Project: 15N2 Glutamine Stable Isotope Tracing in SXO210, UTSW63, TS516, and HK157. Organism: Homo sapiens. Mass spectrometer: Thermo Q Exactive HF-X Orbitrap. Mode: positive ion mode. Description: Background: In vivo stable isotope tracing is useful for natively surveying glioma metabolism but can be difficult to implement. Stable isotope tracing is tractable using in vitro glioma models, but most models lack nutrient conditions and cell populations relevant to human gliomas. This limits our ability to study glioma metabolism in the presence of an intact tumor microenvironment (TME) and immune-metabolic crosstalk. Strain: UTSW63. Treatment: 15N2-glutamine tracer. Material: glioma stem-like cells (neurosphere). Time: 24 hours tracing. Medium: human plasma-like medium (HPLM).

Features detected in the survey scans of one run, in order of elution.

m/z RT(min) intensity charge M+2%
119.125 3.41 2.1e4 - -
127.061 3.43 3.3e4 - -
115.086 3.43 3.0e4 - -
114.055 3.43 2.7e4 - -
158.117 3.43 2.3e4 - -
162.075 3.43 2.2e4 - -
130.049 3.43 2.2e4 - -
167.106 3.43 2.1e4 - -
259.281 3.45 5.4e4 - -
125.096 3.45 3.3e4 - -
252.048 3.45 2.8e4 - -
211.136 3.45 2.4e4 - -
707.538 3.45 2.3e4 - -
202.216 3.45 2.2e4 - -
184.144 3.45 2.1e4 - -
151.096 3.47 3.2e4 - -
405.077 3.47 2.6e4 - -
250.177 3.47 2.6e4 - -
250.987 3.47 2.5e4 - -
276.195 3.47 2.1e4 - -
339.059 3.49 4.3e4 - -
237.195 3.49 2.9e4 - -
123.080 3.49 2.2e4 - -
754.533 3.49 2.0e4 - -
118.065 3.51 4.0e4 - -
75.067 3.51 3.6e4 - -
144.065 3.51 3.1e4 - -
148.096 3.51 2.5e4 - -
99.080 3.51 2.3e4 - -
780.549 3.51 2.2e4 - -
96.080 3.51 2.1e4 - -
153.091 3.51 2.1e4 - -
313.175 3.51 2.0e4 - -
280.174 3.53 2.9e5 1 -
263.148 3.53 8.3e4 - -
310.200 3.53 6.5e4 - -
307.111 3.53 6.4e4 - -
250.093 3.53 2.3e4 - -
194.153 3.53 2.3e4 - -
302.304 3.53 2.3e4 - -
178.035 3.53 2.2e4 - -
323.085 3.55 1.1e5 - -
297.153 3.55 4.0e4 - -
239.148 3.55 3.8e4 - -
213.094 3.55 2.2e4 - -
171.101 3.57 2.8e4 - -
365.206 3.57 2.6e4 - -
129.102 3.57 2.5e4 - -
389.102 3.57 2.3e4 - -
164.091 3.59 2.4e5 - -
146.081 3.59 1.0e5 - -
116.107 3.59 4.0e4 - -
135.101 3.59 3.3e4 - -
421.171 3.59 3.1e4 - -
824.552 3.59 3.0e4 - -
300.962 3.59 2.1e4 - -
319.135 3.61 9.2e4 - -
450.267 3.61 3.4e4 - -
129.065 3.61 2.2e4 - -
118.064 3.63 3.0e4 - -
198.951 3.63 2.1e4 - -
455.223 3.65 6.3e4 - -
114.892 3.65 5.9e4 - -
197.967 3.65 5.5e4 - -
471.197 3.65 4.9e4 - -
141.912 3.65 3.4e4 - -
207.158 3.65 3.1e4 - -
326.231 3.65 2.9e4 - -
182.190 3.65 2.8e4 - -
202.179 3.65 2.3e4 - -
103.954 3.65 2.0e4 - -
225.051 3.67 1.5e5 - -
155.070 3.67 1.4e5 - -
415.231 3.67 5.5e4 - -
74.060 3.67 4.6e4 - -
212.101 3.67 3.3e4 - -
213.123 3.67 2.8e4 - -
372.100 3.67 2.7e4 - -
397.220 3.67 2.5e4 - -
335.109 3.67 2.5e4 - -
127.086 3.67 2.4e4 - -
257.999 3.69 8.8e4 - -
192.138 3.69 2.5e4 - -
112.895 3.71 2.2e5 - -
262.936 3.71 3.6e4 - -
358.206 3.71 3.4e4 - -
354.284 3.71 3.3e4 - -
123.099 3.71 2.2e4 - -
236.017 3.73 6.1e4 - -
216.941 3.73 3.6e4 - -
362.252 3.73 3.1e4 - -
167.154 3.73 2.9e4 - -
226.903 3.73 2.8e4 - -
155.081 3.73 2.7e4 - -
110.060 3.73 2.7e4 - -
100.039 3.73 2.3e4 - -
83.049 3.75 6.6e4 - -
213.941 3.75 4.1e4 - -
111.044 3.76 3.1e5 - -
139.914 3.76 1.9e5 - -
295.054 3.76 1.6e5 - -
279.080 3.76 1.0e5 - -
289.946 3.76 9.0e4 - -
311.028 3.76 3.4e4 - -
284.989 3.76 3.3e4 - -
339.344 3.76 3.0e4 - -
211.136 3.76 3.0e4 - -
250.092 3.76 2.0e4 - -
224.125 3.78 4.9e4 - -
156.138 3.78 4.4e4 - -
202.143 3.78 3.7e4 - -
113.059 3.78 3.3e4 - -
262.863 3.78 3.2e4 - -
215.125 3.78 3.0e4 - -
97.065 3.78 2.0e4 - -
184.132 3.80 5.8e4 - -
224.907 3.80 5.6e4 - -
199.096 3.80 5.2e4 - -
101.059 3.80 5.0e4 - -
224.843 3.80 4.9e4 - -
217.111 3.80 4.7e4 - -
383.216 3.80 3.5e4 - -
118.065 3.80 3.4e4 - -
240.881 3.80 3.3e4 - -
145.097 3.80 3.3e4 - -
240.099 3.80 2.1e4 - -
105.070 3.82 3.0e4 - -
584.353 3.82 2.4e4 - -
297.082 3.82 2.4e4 - -
326.376 3.82 2.4e4 - -
644.345 3.84 2.9e4 - -
837.529 3.86 3.0e4 - -
688.371 3.86 2.2e4 - -
141.983 3.86 2.1e4 - -
368.062 3.86 2.1e4 - -
142.122 3.86 2.0e4 - -
75.055 3.88 5.3e4 - -
200.967 3.88 4.0e4 - -
146.980 3.88 2.6e4 - -
192.138 3.88 2.1e4 - -
245.112 3.90 8.8e4 - -
156.076 3.90 2.3e4 - -
251.184 3.90 2.0e4 - -
121.101 3.92 2.2e4 - -
230.988 3.92 2.1e4 - -
117.065 3.92 2.0e4 - -
169.133 3.94 3.4e4 - -
266.171 3.96 3.5e4 - -
200.237 3.98 1.2e5 - -
302.304 3.98 2.0e4 - -
359.166 4.00 4.7e4 - -
246.962 4.00 3.2e4 - -
274.976 4.00 2.3e4 - -
156.990 4.00 2.3e4 - -
155.070 4.02 2.4e4 - -
208.020 4.02 2.2e4 - -
98.984 4.04 3.3e4 - -
150.026 4.04 2.2e4 - -
840.571 4.04 2.1e4 - -
395.044 4.04 2.0e4 - -
510.010 4.06 4.5e4 - -
319.174 4.06 3.6e4 - -
405.198 4.06 2.8e4 - -
149.059 4.06 2.7e4 - -
368.062 4.06 2.5e4 - -
100.112 4.08 6.9e4 - -
448.118 4.08 2.5e4 - -
174.112 4.12 9.5e4 - -
148.096 4.12 7.2e4 - -
116.027 4.12 4.2e4 - -
176.037 4.12 3.1e4 - -
159.112 4.12 2.8e4 - -
75.043 4.12 2.7e4 - -
112.075 4.12 2.7e4 - -
117.065 4.12 2.0e4 - -
702.538 4.12 2.0e4 - -
505.012 4.14 2.5e5 1 -
118.125 4.14 5.2e4 - -
473.029 4.14 5.0e4 - -
118.099 4.14 4.1e4 - -
118.146 4.14 3.9e4 - -
118.068 4.14 3.2e4 - -
87.100 4.14 3.2e4 - -
311.133 4.14 2.2e4 - -
606.366 4.14 2.2e4 - -
415.209 4.14 2.0e4 - -
226.190 4.16 1.2e5 - -
97.076 4.16 7.8e4 - -
75.055 4.16 6.4e4 - -
314.179 4.16 4.0e4 - -
375.140 4.16 2.8e4 - -
587.228 4.16 2.0e4 - -
230.313 4.16 2.0e4 - -
164.091 4.18 6.5e4 - -
600.319 4.18 3.4e4 - -
118.065 4.18 3.2e4 - -
75.043 4.18 2.9e4 - -
814.555 4.18 2.4e4 - -
297.153 4.18 2.1e4 - -
85.051 4.18 2.1e4 - -
540.327 4.18 2.0e4 - -
239.174 4.19 2.6e4 - -
167.154 4.19 2.2e4 - -
115.086 4.19 2.1e4 - -
209.153 4.19 2.0e4 - -
73.039 4.21 2.3e4 - -
511.003 4.23 7.4e4 - -
230.254 4.23 3.4e4 - -
212.101 4.23 3.0e4 - -
230.312 4.23 2.1e4 - -
471.033 4.25 1.1e5 - -
230.183 4.25 2.2e4 - -
373.097 4.25 2.0e4 - -
469.036 4.27 7.4e4 - -
103.930 4.27 2.0e4 - -
556.293 4.29 2.5e4 - -
812.538 4.29 2.3e4 - -
224.840 4.31 4.1e4 - -
297.081 4.31 2.4e4 - -
209.102 4.33 3.5e4 - -
231.084 4.35 3.6e4 - -
562.341 4.35 2.0e4 - -
271.114 4.37 1.3e5 1 -
231.122 4.37 6.0e4 - -
213.111 4.37 4.3e4 - -
247.058 4.37 2.3e4 - -
672.907 4.37 2.1e4 - -
287.088 4.39 3.5e4 - -
90.074 4.39 3.4e4 - -
433.203 4.39 2.8e4 - -
237.195 4.39 2.2e4 - -
128.081 4.39 2.2e4 - -
179.063 4.39 2.1e4 - -
191.102 4.41 3.8e4 - -
628.379 4.43 3.0e4 - -
212.101 4.45 3.2e4 - -
114.893 4.45 3.1e4 - -
190.049 4.45 2.0e4 - -
137.058 4.47 3.0e4 - -
145.097 4.47 2.8e4 - -
143.117 4.47 2.3e4 - -
274.200 4.49 2.4e4 - -
172.205 4.49 2.0e4 - -
276.983 4.51 3.0e4 - -
335.027 4.51 2.5e4 - -
149.023 4.55 2.5e5 - -
442.856 4.55 2.0e4 - -
271.015 4.55 2.0e4 - -
114.073 4.57 1.6e5 - -
208.117 4.57 6.7e4 - -
116.143 4.57 6.4e4 - -
203.219 4.57 3.9e4 - -
270.153 4.57 3.4e4 - -
246.180 4.57 2.9e4 - -
131.016 4.57 2.9e4 - -
160.096 4.57 2.7e4 - -
465.142 4.57 2.7e4 - -
228.081 4.57 2.6e4 - -
209.068 4.57 2.2e4 - -
254.222 4.57 2.1e4 - -
110.060 4.57 2.1e4 - -
124.112 4.59 1.1e5 - -
107.085 4.59 8.3e4 - -
85.010 4.59 6.2e4 - -
176.037 4.59 5.4e4 - -
102.037 4.59 4.6e4 - -
135.080 4.59 3.3e4 - -
199.038 4.59 2.2e4 - -
186.221 4.61 1.4e5 - -
275.109 4.61 7.3e4 - -
153.090 4.61 7.0e4 - -
248.065 4.61 6.6e4 - -
125.096 4.61 6.1e4 - -
253.127 4.61 4.3e4 - -
180.101 4.61 3.2e4 - -
650.391 4.61 2.7e4 - -
300.860 4.61 2.5e4 - -
152.106 4.63 3.7e4 - -
178.035 4.63 3.1e4 - -
365.205 4.63 2.7e4 - -
202.216 4.65 2.5e5 - -
224.843 4.65 4.5e4 - -
181.993 4.65 2.8e4 - -
179.125 4.65 2.5e4 - -
227.124 4.66 2.7e5 - -
115.063 4.66 1.1e5 - -
172.119 4.66 5.3e4 - -
606.366 4.66 3.1e4 - -
403.178 4.66 2.6e4 - -
77.623 4.66 2.0e4 - -
140.985 4.68 6.0e4 - -
209.103 4.68 4.7e4 - -
252.048 4.68 3.9e4 - -
314.145 4.68 3.3e4 - -
215.076 4.68 2.2e4 - -
186.123 4.70 1.0e5 - -
114.063 4.70 7.7e4 - -
224.840 4.70 6.7e4 - -
247.058 4.70 3.0e4 - -
222.054 4.70 3.0e4 - -
758.566 4.70 2.7e4 - -
94.065 4.70 2.4e4 - -
113.059 4.70 2.1e4 - -
139.050 4.72 2.7e5 - -
164.091 4.72 6.3e4 - -
276.179 4.72 5.5e4 - -
385.151 4.72 4.5e4 - -
155.081 4.72 2.6e4 - -
239.148 4.72 2.5e4 - -
187.224 4.72 2.4e4 - -
212.152 4.72 2.3e4 - -
266.079 4.74 2.2e5 - -
367.030 4.74 4.0e4 - -
93.044 4.74 3.4e4 - -
584.353 4.74 2.5e4 - -
140.037 4.76 2.4e5 - -
282.052 4.76 2.3e5 - -
298.026 4.76 8.6e4 - -
132.065 4.76 6.5e4 - -
167.078 4.76 4.9e4 - -
232.060 4.76 4.3e4 - -
268.132 4.76 2.7e4 - -
455.184 4.76 2.6e4 - -
308.008 4.76 2.3e4 - -
280.168 4.78 1.3e5 1 -
383.003 4.78 3.7e4 - -
118.068 4.78 3.3e4 - -
211.136 4.78 3.2e4 - -
329.074 4.78 3.1e4 - -
465.205 4.78 3.0e4 - -
322.045 4.78 2.7e4 - -
242.078 4.78 2.5e4 - -
144.982 4.78 2.5e4 - -
263.109 4.78 2.5e4 - -
178.122 4.80 1.5e5 - -
185.164 4.80 9.1e4 - -
222.123 4.80 5.5e4 - -
248.035 4.80 4.5e4 - -
222.125 4.80 3.9e4 - -
218.138 4.80 3.1e4 - -
254.979 4.80 2.6e4 - -
192.137 4.80 2.6e4 - -
212.175 4.82 1.2e5 - -
267.130 4.82 4.2e4 - -
277.190 4.82 3.0e4 - -
319.053 4.82 2.8e4 - -
190.107 4.84 3.7e4 - -
245.148 4.84 3.5e4 - -
159.112 4.84 2.1e4 - -
290.999 4.86 2.1e4 - -
153.138 4.88 3.3e4 - -
373.097 4.90 3.1e4 - -
336.846 4.90 2.3e4 - -
130.166 4.92 3.7e4 - -
432.084 4.92 2.6e4 - -
465.144 4.92 2.4e4 - -
158.173 4.92 2.3e4 - -
130.149 4.92 2.3e4 - -
98.918 4.94 6.5e4 - -
85.039 4.94 3.5e4 - -
364.879 4.94 2.9e4 - -
150.026 4.94 2.4e4 - -
213.941 4.94 2.1e4 - -
132.101 4.98 2.0e5 - -
100.021 4.98 4.0e4 - -
204.044 4.98 2.3e4 - -
158.092 4.98 2.2e4 - -
146.027 5.00 3.1e5 - -
159.027 5.00 2.5e5 - -
175.001 5.00 2.1e5 - -
253.043 5.00 1.5e5 - -
157.108 5.00 1.1e5 - -
205.047 5.00 8.8e4 - -
146.117 5.00 8.7e4 - -
251.053 5.00 4.6e4 - -
167.091 5.00 2.8e4 - -
186.033 5.00 2.5e4 - -
254.222 5.00 2.4e4 - -
118.110 5.00 2.1e4 - -
240.881 5.00 2.1e4 - -
157.169 5.02 1.8e5 - -
218.138 5.02 8.0e4 - -
338.883 5.02 4.7e4 - -
144.174 5.02 4.0e4 - -
264.195 5.02 3.1e4 - -
248.886 5.02 2.2e4 - -
442.856 5.02 2.0e4 - -
130.156 5.04 5.9e4 - -
130.155 5.04 4.5e4 - -
208.934 5.04 4.2e4 - -
216.939 5.04 3.3e4 - -
131.156 5.04 2.4e4 - -
271.074 5.06 1.1e5 1 -
124.039 5.06 5.9e4 - -
126.970 5.06 4.8e4 - -
155.154 5.06 3.7e4 - -
130.151 5.06 3.5e4 - -
246.242 5.06 3.1e4 - -
95.060 5.07 2.3e5 - -
269.017 5.07 1.9e5 - -
